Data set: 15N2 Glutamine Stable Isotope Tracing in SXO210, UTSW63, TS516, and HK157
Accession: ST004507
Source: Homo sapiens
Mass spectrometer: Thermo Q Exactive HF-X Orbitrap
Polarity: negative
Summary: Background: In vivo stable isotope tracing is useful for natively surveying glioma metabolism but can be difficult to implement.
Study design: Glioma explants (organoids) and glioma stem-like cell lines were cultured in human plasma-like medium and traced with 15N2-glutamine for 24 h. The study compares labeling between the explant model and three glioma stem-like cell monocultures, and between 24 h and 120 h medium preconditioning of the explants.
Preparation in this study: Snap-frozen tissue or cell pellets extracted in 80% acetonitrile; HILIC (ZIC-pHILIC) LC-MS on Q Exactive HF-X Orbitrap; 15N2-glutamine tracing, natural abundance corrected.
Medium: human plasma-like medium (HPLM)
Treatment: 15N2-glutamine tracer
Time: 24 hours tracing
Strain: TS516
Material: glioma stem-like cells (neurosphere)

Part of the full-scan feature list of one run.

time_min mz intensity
9.43 230.045 4.7e5
9.43 93.009 8.6e4
9.43 356.898 6.3e4
9.43 168.948 6.2e4
9.43 157.994 3.6e4
9.43 145.999 3.6e4
9.45 229.041 2.0e5
9.45 202.037 7.7e4
9.45 80.012 5.2e4
9.45 85.999 4.0e4
9.45 73.018 3.8e4
9.45 89.043 3.7e4
9.45 384.831 3.7e4
9.47 229.113 2.3e5
9.47 229.054 1.4e5
9.47 229.053 1.1e5
9.47 229.056 7.8e4
9.47 154.062 6.2e4
9.47 267.003 5.5e4
9.47 231.052 5.4e4
9.47 229.058 5.3e4
9.47 96.987 4.5e4
9.47 196.013 4.4e4
9.47 229.065 3.9e4
9.49 315.964 8.0e4
9.49 159.031 7.9e4
9.49 180.952 5.6e4
9.49 229.028 5.1e4
9.49 139.975 3.7e4
9.51 225.005 1.5e5
9.51 229.042 1.3e5
9.51 252.973 1.2e5
9.51 160.949 5.9e4
9.53 89.024 7.1e5
9.53 71.014 2.8e5
9.53 321.063 1.5e5
9.53 154.996 1.3e5
9.53 275.021 9.6e4
9.53 228.981 9.4e4
9.53 224.850 9.3e4
9.53 158.989 6.0e4
9.53 168.949 4.3e4
9.53 222.015 3.8e4
9.55 313.969 2.2e5
9.55 116.007 1.4e5
9.55 114.980 1.1e5
9.55 237.987 8.8e4
9.55 392.942 8.4e4
9.55 316.962 6.3e4
9.55 364.044 5.7e4
9.55 115.026 5.6e4
9.55 185.118 4.8e4
9.55 377.532 4.6e4
9.55 535.037 4.2e4
9.55 377.033 4.1e4
9.57 235.991 4.9e5
9.57 199.969 1.1e5
9.57 482.009 5.2e4
9.57 114.981 4.5e4
9.57 282.020 3.9e4
9.57 706.988 3.7e4
9.59 210.007 7.0e5
9.59 587.029 3.1e5
9.59 588.025 1.7e5
9.59 603.003 1.6e5
9.59 400.006 7.1e4
9.59 152.986 7.1e4
9.59 624.985 6.2e4
9.59 261.036 4.2e4
9.60 384.032 1.4e5
9.60 385.029 1.0e5
9.60 135.031 9.3e4
9.60 319.043 9.1e4
9.60 211.004 7.0e4
9.60 169.030 5.8e4
9.60 285.989 5.0e4
9.60 401.003 4.7e4
9.60 194.996 4.4e4
9.62 139.999 2.3e5
9.62 291.083 2.2e5
9.62 241.012 9.5e4
9.62 609.011 5.6e4
9.62 140.986 3.6e4
9.64 182.997 5.9e4
9.64 280.957 3.9e4
9.66 272.088 3.6e4
9.70 116.928 2.1e5
9.70 378.879 4.0e4
9.72 101.042 4.0e4
9.74 276.085 6.0e4
9.74 275.088 5.8e4
9.74 119.011 5.7e4
9.74 169.098 3.8e4
9.74 154.966 3.6e4
9.76 258.921 2.2e5
9.76 128.010 1.8e5
9.76 286.912 1.2e5
9.76 313.931 5.7e4
9.78 154.947 5.6e5
9.78 101.079 3.9e4
9.80 169.015 5.9e5
9.80 368.919 4.3e4
9.82 152.986 1.1e5
9.82 158.970 1.0e5
9.82 263.012 5.1e4
9.82 176.983 4.0e4
9.84 176.033 8.7e4
9.84 175.036 4.4e4
9.84 143.991 4.0e4
9.84 177.030 3.7e4
9.84 456.857 3.6e4
9.86 87.045 6.2e5
9.86 132.030 1.8e5
9.88 133.027 4.6e4
9.92 693.064 4.4e4
9.92 293.984 4.3e4
9.92 235.991 4.3e4
9.92 655.108 4.2e4
9.94 338.066 2.2e5
9.94 333.971 9.1e4
9.94 339.063 8.7e4
9.94 139.007 7.3e4
9.94 634.123 6.7e4
9.94 195.992 4.2e4
9.94 272.088 3.7e4
9.96 261.072 5.6e5
9.96 305.068 2.2e5
9.96 633.126 9.7e4
9.96 314.965 7.8e4
9.96 649.100 5.9e4
9.96 335.902 5.8e4
9.96 200.986 5.3e4
9.96 549.939 4.6e4
9.96 620.020 4.3e4
9.96 671.083 3.7e4
9.96 323.037 3.6e4
9.96 312.891 3.5e4
9.98 611.144 5.2e5
9.98 343.994 4.5e5
9.98 506.984 3.6e5
9.98 291.083 2.3e5
9.98 527.970 2.3e5
9.98 587.979 1.9e5
9.98 543.944 1.3e5
9.98 549.952 9.4e4
9.98 565.926 9.0e4
9.98 263.973 8.8e4
9.98 527.957 8.4e4
9.98 168.949 4.9e4
9.98 341.999 4.4e4
9.98 625.935 4.2e4
10.00 194.905 6.3e5
10.00 263.475 2.6e5
10.00 208.065 1.2e5
10.00 293.485 1.2e5
10.00 134.047 9.9e4
10.00 528.967 7.6e4
10.00 234.913 6.3e4
10.00 609.961 4.0e4
10.00 215.067 3.7e4
10.02 402.995 6.4e5
10.02 403.991 4.0e5
10.02 241.980 1.2e5
10.02 440.950 4.9e4
10.02 237.091 4.9e4
10.02 204.005 4.2e4
10.02 347.053 3.7e4
10.02 315.960 3.6e4
10.04 124.999 5.5e5
10.04 424.977 8.9e4
10.04 425.974 4.9e4
10.06 236.023 4.4e5
10.06 119.059 5.0e4
10.09 116.928 2.8e5
10.09 142.929 7.1e4
10.11 242.051 4.5e4
10.11 140.986 4.0e4
10.13 215.032 7.1e5
10.13 210.931 2.9e5
10.13 174.040 2.9e5
10.13 217.029 2.3e5
10.13 146.046 1.5e5
10.13 175.038 1.0e5
10.15 157.999 1.5e5
10.15 209.934 7.3e4
10.15 169.029 5.9e4
10.15 124.007 5.0e4
10.15 141.048 4.3e4
10.17 99.006 4.8e5
10.17 181.000 1.9e5
10.17 402.011 9.7e4
10.17 110.940 6.0e4
10.17 589.071 6.0e4
10.17 404.004 5.2e4
10.17 118.969 4.9e4
10.17 588.075 4.8e4
10.17 418.901 4.1e4
10.19 116.928 3.1e5
10.19 403.007 8.5e4
10.19 234.921 3.7e4
10.21 140.985 5.5e4
10.21 288.909 5.4e4
10.21 440.883 4.0e4
10.21 278.986 3.8e4
10.21 400.924 3.6e4
10.23 168.981 4.1e5
10.25 262.955 1.9e5
10.25 235.953 1.5e5
10.25 362.906 4.8e4
10.25 275.088 4.3e4
10.27 340.924 1.2e5
10.27 344.958 8.5e4
10.27 144.975 6.8e4
10.27 216.036 4.7e4
10.29 194.905 6.8e5
10.29 170.991 4.6e4
10.31 286.973 5.3e4
10.33 96.960 2.5e5
10.33 85.004 4.7e4
10.35 204.989 1.2e5
10.35 176.994 6.2e4
10.35 348.044 5.5e4
10.35 259.920 4.5e4
10.37 164.010 4.3e5
10.37 347.047 1.9e5
10.37 326.062 1.8e5
10.37 363.021 1.6e5
10.37 158.009 8.9e4
10.37 445.024 7.7e4
10.37 342.036 7.6e4
10.37 224.850 6.2e4
10.37 364.018 6.1e4
10.37 460.998 5.1e4
10.37 141.020 4.3e4
10.39 325.065 7.0e5
10.39 341.039 3.0e5
10.39 149.009 9.6e4
10.39 303.180 7.5e4
10.39 209.976 5.3e4
10.39 262.070 5.3e4
10.39 378.995 5.1e4
10.39 429.050 4.0e4
10.41 210.972 1.9e5
10.41 146.046 1.5e5
10.41 132.995 4.6e4
10.41 147.043 4.1e4
10.41 155.046 3.9e4
10.43 191.019 3.9e5
10.43 96.009 2.2e5
10.43 423.033 1.0e5
10.43 101.062 9.0e4
10.43 226.035 9.0e4
10.43 445.014 5.7e4
10.43 241.083 5.3e4
10.43 482.970 4.9e4
10.43 102.056 4.8e4
10.43 460.988 4.8e4
10.43 396.865 4.2e4
10.43 340.930 4.2e4
10.45 288.949 7.0e5
10.45 261.072 5.1e5
10.45 247.057 5.0e5
10.45 287.953 1.8e5
10.45 134.916 1.6e5
10.45 366.926 1.6e5
10.45 248.054 1.4e5
10.45 282.948 9.7e4
10.45 289.949 9.2e4
10.45 270.939 8.7e4
10.45 218.944 8.5e4
10.45 210.007 6.6e4
10.45 129.032 5.7e4
10.45 360.011 5.6e4
10.45 249.051 5.4e4
10.45 330.863 4.9e4
10.45 605.067 4.8e4
10.45 604.069 4.6e4
10.45 430.863 4.5e4
10.45 321.028 4.0e4
10.45 365.930 4.0e4
10.47 291.083 6.8e5
10.47 216.909 5.4e5
10.47 174.937 5.2e5
10.47 118.942 5.1e5
10.47 343.994 5.0e5
10.47 98.956 4.8e5
10.47 252.914 3.1e5
10.47 402.047 2.5e5
10.47 216.919 2.3e5
10.47 232.883 2.0e5
10.47 276.847 1.9e5
10.47 200.986 1.9e5
10.47 194.927 1.9e5
10.47 336.898 1.7e5
10.47 354.061 1.6e5
10.47 270.925 1.3e5
10.47 178.963 1.2e5
10.47 238.891 1.1e5
10.47 312.894 9.3e4
10.47 254.865 8.4e4
10.47 79.957 8.4e4
10.47 316.044 8.2e4
10.47 236.988 7.7e4
10.47 98.964 6.9e4
10.47 113.035 6.5e4
10.47 97.959 6.1e4
10.47 374.824 4.8e4
10.47 240.937 4.8e4
10.47 294.993 4.5e4
10.47 342.876 3.9e4
10.47 314.965 3.8e4
10.47 218.905 3.6e4
10.49 200.945 3.1e5
10.49 361.007 1.7e5
10.49 260.873 1.4e5
10.49 298.922 1.1e5
10.49 292.821 1.0e5
10.49 254.991 9.8e4
10.49 198.954 9.8e4
10.49 358.850 7.8e4
10.49 232.893 5.7e4
10.49 314.896 5.2e4
10.49 372.970 4.1e4
10.49 89.004 3.7e4
10.49 341.999 3.6e4
10.51 136.999 4.6e5
10.51 289.067 1.3e5
10.51 271.057 7.6e4
10.51 169.031 5.0e4
10.51 256.911 4.4e4
10.51 322.883 3.8e4
10.51 299.965 3.6e4
10.52 116.928 4.6e5
10.52 138.970 3.4e5
10.54 208.934 6.0e5
10.56 96.969 7.6e5
10.56 286.912 1.2e5
10.58 187.026 1.3e5
10.58 286.916 7.8e4
10.58 213.989 5.7e4
10.58 101.079 3.7e4
10.58 172.953 3.7e4
10.60 440.883 3.8e4
10.62 215.032 7.1e5
10.62 116.972 1.5e5
10.62 276.931 7.9e4
10.64 242.051 5.5e4
10.64 292.945 4.6e4
10.66 154.947 6.7e5
10.66 160.015 1.5e5
10.66 292.891 8.4e4
10.66 313.931 7.4e4
10.66 282.957 5.7e4
10.66 288.909 5.6e4
10.66 384.893 5.2e4
10.66 174.962 4.1e4
10.66 374.919 4.0e4
10.66 463.998 3.9e4
10.66 153.981 3.8e4
10.66 178.934 3.6e4
10.66 233.978 3.6e4
10.68 174.954 1.7e5
10.68 318.921 7.5e4
10.68 132.923 6.5e4
10.68 310.902 5.1e4
10.70 442.017 1.8e5
10.70 76.970 1.8e5
10.70 443.013 1.4e5
10.70 172.915 4.0e4
10.72 217.029 2.3e5
10.72 118.969 5.4e4
10.74 116.928 6.7e5
10.74 181.009 2.8e5
10.74 210.931 2.2e5
10.74 456.857 4.3e4
10.76 232.979 2.4e5
10.76 220.944 2.2e5
10.76 302.890 7.7e4
10.76 119.011 5.6e4
10.76 360.932 5.3e4
10.78 154.947 7.0e5
10.78 236.918 1.1e5
10.78 278.928 7.4e4
10.78 156.944 4.4e4
10.80 220.887 1.0e5
10.80 483.957 8.8e4
10.82 96.969 6.3e5
10.82 235.953 1.6e5
10.82 233.924 7.4e4
10.82 251.961 3.9e4
10.84 232.924 4.5e5
10.84 209.934 5.7e4
10.84 368.919 5.6e4
10.86 482.961 1.7e5
10.86 76.970 1.6e5
10.86 402.994 5.8e4
10.86 180.005 5.2e4
10.86 504.943 4.2e4
10.86 484.955 4.2e4
10.88 290.967 6.7e4
